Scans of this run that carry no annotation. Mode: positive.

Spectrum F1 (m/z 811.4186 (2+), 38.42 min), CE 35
666.4693 | 17%
679.7746 | 8%
680.4467 | 51%
722.7192 | 15%
723.5583 | 4%
728.2096 | 8%
736.7416 | 100%
737.4925 | 28%
788.3277 | 15%
788.9423 | 9%
793.7025 | 8%
802.1713 | 6%
995.4948 | 3%
1066.4669 | 11%
1164.4426 | 9%
1165.5107 | 19%
1166.5754 | 6%
1222.5604 | 8%

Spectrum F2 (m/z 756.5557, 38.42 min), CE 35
274.3314 | 23%
476.1688 | 18%
496.6828 | 50%
499.3447 | 25%
500.4539 | 100%
518.1921 | 25%
543.1927 | 32%
561.7978 | 19%
571.4307 | 24%
576.9946 | 58%
599.5121 | 49%
609.4484 | 43%
615.6321 | 34%
681.3469 | 38%
693.4396 | 56%
695.3072 | 45%
710.4759 | 28%
738.7691 | 31%

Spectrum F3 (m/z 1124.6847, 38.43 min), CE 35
864.6204 | 3%
995.5088 | 8%
1038.5100 | 3%
1065.9927 | 21%
1066.6243 | 100%
1067.6638 | 4%
1096.7065 | 4%
1106.6121 | 29%

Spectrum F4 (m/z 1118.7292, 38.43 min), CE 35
575.3122 | 32%
609.9175 | 32%
632.3113 | 76%
644.3575 | 55%
688.7993 | 42%
693.2369 | 26%
736.5468 | 100%
795.1113 | 81%
807.7017 | 17%
829.2957 | 32%
894.4232 | 48%
956.1925 | 57%
959.6298 | 55%
1100.6848 | 71%

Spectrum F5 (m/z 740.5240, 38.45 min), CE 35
599.3505 | 100%

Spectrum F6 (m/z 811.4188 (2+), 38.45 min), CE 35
666.3882 | 19%
680.3425 | 55%
681.3998 | 4%
723.0652 | 16%
728.0258 | 5%
736.7827 | 100%
737.5628 | 29%
788.4976 | 24%
793.3151 | 4%
793.9526 | 7%
801.9939 | 6%
1065.5316 | 4%
1066.5867 | 9%
1164.7505 | 9%
1165.5280 | 19%
1166.4541 | 7%
1222.5701 | 7%
1223.5585 | 5%

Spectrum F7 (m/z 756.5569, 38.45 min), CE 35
348.8517 | 18%
371.2526 | 28%
414.3170 | 30%
478.4074 | 56%
496.4227 | 88%
500.4003 | 62%
511.1700 | 28%
573.5861 | 14%
600.4740 | 22%
615.4965 | 100%
624.6141 | 20%
626.1443 | 20%
642.5444 | 43%
653.8228 | 16%
699.5352 | 15%
710.0446 | 28%
738.4832 | 18%
740.2079 | 21%

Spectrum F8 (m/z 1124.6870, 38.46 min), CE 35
864.4678 | 2%
994.5186 | 2%
995.5720 | 6%
1038.6370 | 3%
1065.5591 | 28%
1066.5703 | 100%
1067.4805 | 3%
1096.6205 | 3%
1105.7523 | 8%
1106.6400 | 22%

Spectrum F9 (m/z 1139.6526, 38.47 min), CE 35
1010.5002 | 4%
1053.5491 | 3%
1081.5605 | 100%
1082.6169 | 3%
1111.5437 | 2%
1121.5513 | 36%

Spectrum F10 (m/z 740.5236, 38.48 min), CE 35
599.4003 | 100%

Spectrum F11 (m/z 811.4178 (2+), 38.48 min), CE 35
666.1561 | 10%
666.8795 | 4%
680.2113 | 49%
680.9660 | 16%
722.8021 | 10%
723.4264 | 4%
728.0677 | 6%
736.7884 | 100%
737.5483 | 24%
788.5146 | 24%
793.6113 | 10%
802.1067 | 5%
995.4647 | 4%
1066.4054 | 7%
1164.4720 | 7%
1165.5126 | 17%
1166.4983 | 7%
1222.5088 | 6%

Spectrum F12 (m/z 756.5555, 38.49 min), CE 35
258.2344 | 15%
285.2161 | 17%
359.3654 | 20%
426.8090 | 13%
433.0531 | 13%
476.3717 | 23%
478.2093 | 60%
496.3439 | 61%
500.2540 | 100%
512.7814 | 12%
573.7017 | 14%
607.3911 | 20%
615.5607 | 64%
642.0956 | 39%
658.7756 | 16%
693.3244 | 34%
709.9664 | 18%
738.4636 | 18%

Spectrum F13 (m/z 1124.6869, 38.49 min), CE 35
863.4768 | 3%
994.5029 | 7%
995.5582 | 7%
1037.6096 | 3%
1038.6117 | 4%
1065.5790 | 88%
1066.6033 | 100%
1067.5796 | 3%
1095.5806 | 2%
1096.6844 | 4%
1105.6594 | 18%
1106.6096 | 26%

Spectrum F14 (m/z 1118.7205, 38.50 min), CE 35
372.4614 | 41%
502.4380 | 77%
520.3839 | 17%
583.4785 | 88%
609.4968 | 12%
610.1857 | 25%
666.3062 | 73%
809.3489 | 86%
833.3101 | 57%
910.3071 | 22%
962.8964 | 100%
1073.1876 | 56%

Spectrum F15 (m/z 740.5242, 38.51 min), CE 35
599.4008 | 100%

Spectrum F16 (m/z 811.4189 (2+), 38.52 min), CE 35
666.5809 | 13%
680.2461 | 41%
681.0336 | 14%
723.0241 | 10%
728.1437 | 3%
736.9313 | 100%
737.8311 | 6%
788.4327 | 20%
793.6746 | 9%
802.1763 | 6%
1065.3921 | 4%
1066.4772 | 5%
1164.4790 | 8%
1165.5712 | 16%
1166.5735 | 5%
1221.3596 | 5%
1222.5505 | 7%
1223.5291 | 3%

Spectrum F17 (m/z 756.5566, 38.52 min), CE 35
341.4244 | 27%
434.7168 | 25%
453.2322 | 25%
476.3361 | 28%
494.4326 | 28%
496.2254 | 75%
503.4126 | 29%
517.7134 | 36%
543.9372 | 79%
573.6231 | 18%
600.4254 | 51%
615.5344 | 100%
692.0810 | 17%
702.0237 | 20%
712.1118 | 26%
712.7602 | 16%
724.7208 | 13%
738.2142 | 88%

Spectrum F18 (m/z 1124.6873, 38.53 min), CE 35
994.5555 | 5%
995.7002 | 8%
1037.5886 | 3%
1038.6682 | 4%
1065.6409 | 75%
1066.6084 | 100%
1067.5701 | 4%
1095.5496 | 3%
1096.6309 | 3%
1105.6248 | 15%
1106.6136 | 26%

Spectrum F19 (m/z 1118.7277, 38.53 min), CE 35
686.6882 | 59%
718.3524 | 45%
839.8746 | 29%
907.3184 | 22%
1028.2767 | 90%
1060.4001 | 100%
1080.3767 | 53%
1100.9427 | 36%

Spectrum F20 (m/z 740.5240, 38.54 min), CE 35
599.3981 | 100%

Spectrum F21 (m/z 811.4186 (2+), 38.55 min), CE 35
666.2783 | 19%
680.2773 | 67%
680.9991 | 12%
722.9807 | 19%
728.0566 | 5%
736.7758 | 100%
737.4847 | 42%
788.3464 | 21%
788.9710 | 9%
793.5854 | 7%
802.0402 | 5%
1065.5408 | 5%
1066.6448 | 8%
1164.6621 | 10%
1165.5771 | 19%
1166.6464 | 5%
1221.4307 | 5%
1222.5024 | 10%

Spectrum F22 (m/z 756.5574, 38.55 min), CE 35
261.2249 | 21%
287.2135 | 17%
425.3118 | 22%
478.4287 | 73%
479.1433 | 14%
496.3898 | 50%
499.7559 | 73%
500.5086 | 25%
573.3661 | 13%
597.6411 | 9%
603.6847 | 10%
615.4805 | 100%
658.3491 | 10%
693.3715 | 12%
709.7601 | 9%
710.4916 | 13%
720.3046 | 15%
738.1332 | 80%

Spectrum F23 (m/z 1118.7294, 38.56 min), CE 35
397.3004 | 23%
663.6684 | 15%
666.7057 | 12%
748.3826 | 100%
777.8381 | 28%
794.2300 | 40%
817.8170 | 40%
892.1655 | 24%
909.9624 | 9%
1088.4250 | 32%
1100.7019 | 12%

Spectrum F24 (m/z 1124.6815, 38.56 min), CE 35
863.4884 | 3%
864.5187 | 2%
994.5620 | 7%
995.5837 | 7%
1037.5979 | 3%
1038.6306 | 3%
1065.6404 | 90%
1066.6000 | 100%
1067.5078 | 3%
1095.7301 | 4%
1096.6605 | 3%
1105.6376 | 20%
1106.5870 | 26%

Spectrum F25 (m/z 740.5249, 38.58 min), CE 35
599.4036 | 100%

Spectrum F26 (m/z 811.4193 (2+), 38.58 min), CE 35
666.5081 | 14%
680.2567 | 55%
680.9778 | 13%
722.7580 | 13%
723.4667 | 6%
736.6984 | 100%
737.3834 | 34%
788.2809 | 17%
789.0012 | 12%
793.6158 | 12%
995.5040 | 5%
1065.4918 | 5%
1066.4639 | 8%
1164.4902 | 7%
1165.4825 | 21%
1166.5038 | 7%
1221.5581 | 5%
1222.5498 | 7%

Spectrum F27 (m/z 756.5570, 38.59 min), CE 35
303.3480 | 15%
478.2890 | 100%
496.0564 | 32%
500.4023 | 68%
504.4191 | 27%
514.1464 | 13%
518.2389 | 15%
539.3325 | 23%
558.5010 | 40%
600.1836 | 14%
607.6661 | 33%
609.4902 | 21%
615.5244 | 67%
657.7563 | 13%
709.9665 | 15%
710.8021 | 12%
712.2245 | 12%
738.4501 | 33%

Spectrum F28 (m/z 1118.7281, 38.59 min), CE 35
476.6560 | 52%
501.6530 | 100%
610.1808 | 62%
680.9963 | 77%
778.2972 | 32%
794.2172 | 54%
876.4354 | 80%
1062.3470 | 66%
1091.5956 | 43%
1101.0588 | 34%

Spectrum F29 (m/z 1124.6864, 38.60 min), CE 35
994.5375 | 3%
995.5972 | 6%
1038.5886 | 3%
1065.6686 | 33%
1066.6389 | 100%
1067.5793 | 4%
1096.6067 | 4%
1105.7520 | 9%
1106.6648 | 22%

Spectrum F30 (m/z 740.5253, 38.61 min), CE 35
599.4266 | 100%

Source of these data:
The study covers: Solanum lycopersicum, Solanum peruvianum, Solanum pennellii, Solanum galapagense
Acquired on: LTQ-FT (Thermo Fisher Scientific)
Sample: cultivar: LA0372; organism: Solanum peruvianum; tissue: fruit
Title: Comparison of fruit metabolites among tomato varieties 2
